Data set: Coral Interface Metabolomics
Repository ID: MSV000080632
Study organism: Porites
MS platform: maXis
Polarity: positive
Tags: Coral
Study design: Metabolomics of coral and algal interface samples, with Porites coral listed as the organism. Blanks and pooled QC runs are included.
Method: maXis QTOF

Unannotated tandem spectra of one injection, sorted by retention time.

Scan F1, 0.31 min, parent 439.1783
129.044	4
138.883	4
167.032	45
168.034	5
185.041	9
199.059	18
227.078	3
231.048	3
231.083	100
232.086	6
237.036	5
262.998	3
320.056	4
419.076	3

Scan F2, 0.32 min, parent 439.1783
167.032	62
167.081	5
174.146	7
185.038	6
199.064	15
221.050	5
223.073	5
231.084	100
232.085	11
236.983	10
245.012	5
277.041	7
289.028	5
306.082	7

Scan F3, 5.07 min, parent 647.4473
95.091	7
146.074	7
163.082	7
209.087	10
291.915	7
335.220	100
336.223	35
337.106	17
337.164	11
337.220	8
338.108	11
338.229	7
391.247	7
591.281	7

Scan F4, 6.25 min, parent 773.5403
195.099	3
349.273	5
367.282	3
387.246	3
389.266	100
390.269	27
391.246	53
392.251	10
393.252	4
403.245	5
405.253	7
407.277	24
408.280	4
413.226	3

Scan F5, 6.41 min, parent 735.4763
343.219	10
369.203	7
371.220	100
371.281	6
372.221	29
373.231	27
375.214	7
385.231	7
387.252	29
388.248	10
389.230	17
413.227	9
417.260	10
438.297	8

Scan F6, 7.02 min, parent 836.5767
184.074	11
185.074	10
371.266	12
372.258	10
389.271	14
435.279	8
445.267	56
446.274	18
447.279	10
447.308	9
466.328	10
487.231	13
488.310	100
489.311	29

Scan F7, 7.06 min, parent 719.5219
184.074	10
345.244	7
353.245	5
369.240	19
370.244	9
371.170	6
371.256	100
372.255	31
373.243	6
374.230	4
393.245	4
394.237	5
397.233	12
399.252	8

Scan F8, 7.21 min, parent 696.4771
184.074	100
185.082	9
186.077	7
337.103	16
345.235	11
346.239	6
365.145	7
385.232	9
389.272	11
399.250	12
401.265	10
402.272	6
646.441	9
647.440	6

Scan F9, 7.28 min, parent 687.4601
131.086	11
157.118	11
303.233	13
329.206	56
330.212	18
337.101	11
339.183	16
345.237	11
357.243	25
381.059	11
381.241	100
382.238	23
383.250	13
401.269	14

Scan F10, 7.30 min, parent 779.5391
86.104	16
105.112	18
184.069	37
357.239	23
381.239	35
401.268	100
402.271	18
419.279	20
419.686	16
431.290	24
448.280	16
449.334	15
469.311	22
483.344	17

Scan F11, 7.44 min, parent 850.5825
104.108	21
184.044	12
184.073	100
195.114	11
208.811	12
326.338	11
374.261	15
399.278	18
450.203	11
491.316	15
496.213	12
533.344	12
815.587	13
830.545	11

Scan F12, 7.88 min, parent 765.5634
225.260	3
355.320	3
363.287	3
371.252	9
372.261	6
375.214	5
383.253	5
385.269	31
386.276	11
402.270	3
403.282	100
404.286	30
405.286	3
508.011	3

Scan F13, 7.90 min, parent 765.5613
114.896	5
184.082	5
313.095	6
337.102	6
383.253	29
384.255	14
385.270	29
386.268	6
400.298	5
402.967	6
403.283	100
403.438	6
404.285	36
405.285	10

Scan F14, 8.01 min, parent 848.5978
123.079	13
125.023	11
184.074	100
184.123	11
185.078	16
366.853	11
386.696	10
403.292	11
427.339	11
459.292	14
620.426	11
621.443	15
693.463	11
816.583	13

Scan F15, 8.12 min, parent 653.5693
127.056	20
283.164	17
305.748	16
337.061	15
337.105	33
337.268	96
338.269	29
339.115	17
339.289	100
339.343	17
340.196	18
340.292	26
509.370	16
639.289	15

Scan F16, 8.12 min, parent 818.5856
71.909	5
184.075	100
185.087	11
186.097	5
249.139	5
359.254	6
387.295	8
419.280	5
518.328	5
697.461	5
800.590	11
815.524	6
816.572	7
818.588	8

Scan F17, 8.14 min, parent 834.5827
73.903	12
86.106	12
130.148	16
131.087	12
132.985	12
168.046	12
168.080	12
184.074	100
196.071	11
532.256	12
658.271	12
778.632	13
832.569	18
834.585	14

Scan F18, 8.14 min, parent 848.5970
104.112	8
182.956	8
184.073	100
185.075	13
189.127	9
482.183	8
499.143	10
501.340	8
517.342	8
620.421	11
621.438	10
816.577	8
817.615	9
848.595	9

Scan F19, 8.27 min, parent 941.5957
109.064	16
150.095	17
189.138	15
266.060	15
312.104	14
377.243	18
397.246	14
460.266	14
533.351	54
534.328	15
534.354	17
535.354	18
640.858	14
941.600	100

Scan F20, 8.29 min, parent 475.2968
110.095	13
123.052	15
144.061	13
151.014	13
156.041	14
181.089	12
191.056	13
211.152	16
249.192	14
251.045	100
252.052	18
307.110	55
308.115	17
363.168	13

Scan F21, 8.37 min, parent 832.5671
177.165	12
180.056	15
184.075	100
186.099	12
207.025	12
211.060	13
253.105	14
261.970	14
276.034	11
352.268	14
365.190	13
503.364	12
555.100	11
832.574	19

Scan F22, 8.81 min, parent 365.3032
84.908	19
91.053	16
109.066	38
110.069	19
111.076	16
119.092	16
122.078	29
123.084	30
130.085	19
179.145	100
179.177	15
180.146	51
184.938	16
363.285	38

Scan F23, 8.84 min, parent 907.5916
123.116	11
237.163	11
271.208	11
275.167	13
291.175	12
335.283	14
367.318	19
368.652	15
409.238	14
511.189	17
560.510	10
768.691	12
847.575	15
907.597	100

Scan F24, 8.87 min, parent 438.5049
123.083	14
133.086	14
166.984	17
167.151	14
176.162	14
187.088	19
203.908	14
214.084	14
221.097	14
363.286	14
379.213	14
389.205	18
400.220	17
438.507	100

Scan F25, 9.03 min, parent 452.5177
95.087	15
105.071	14
113.001	20
132.987	15
184.885	16
228.266	21
267.121	16
301.147	24
307.155	14
310.232	16
322.914	14
421.209	47
423.270	18
452.518	100

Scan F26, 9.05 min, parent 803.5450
168.071	14
184.074	72
185.077	15
198.066	14
272.794	13
298.967	14
301.140	14
333.212	13
410.300	13
411.328	13
413.270	100
414.269	27
503.359	17
782.582	15

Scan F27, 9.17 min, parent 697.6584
161.095	15
162.134	14
216.060	14
242.844	15
335.182	15
338.033	15
360.322	100
361.331	33
374.991	16
378.177	13
413.195	13
475.822	14
553.388	14
695.153	14

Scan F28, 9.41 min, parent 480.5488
80.951	14
91.069	15
104.109	16
156.921	16
158.967	16
166.093	13
169.058	13
211.046	14
256.302	17
291.242	15
337.097	17
357.143	14
367.331	14
480.548	100

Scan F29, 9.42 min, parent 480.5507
86.101	16
95.050	15
115.077	13
177.089	12
179.065	11
207.065	10
242.851	11
247.776	12
256.303	10
264.101	13
337.102	31
350.138	10
414.449	11
480.549	100

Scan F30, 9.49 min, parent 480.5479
107.972	8
109.103	6
135.081	8
147.980	8
164.078	6
179.064	6
184.885	10
197.115	6
228.271	7
249.016	8
299.289	6
338.109	8
338.135	7
480.549	100
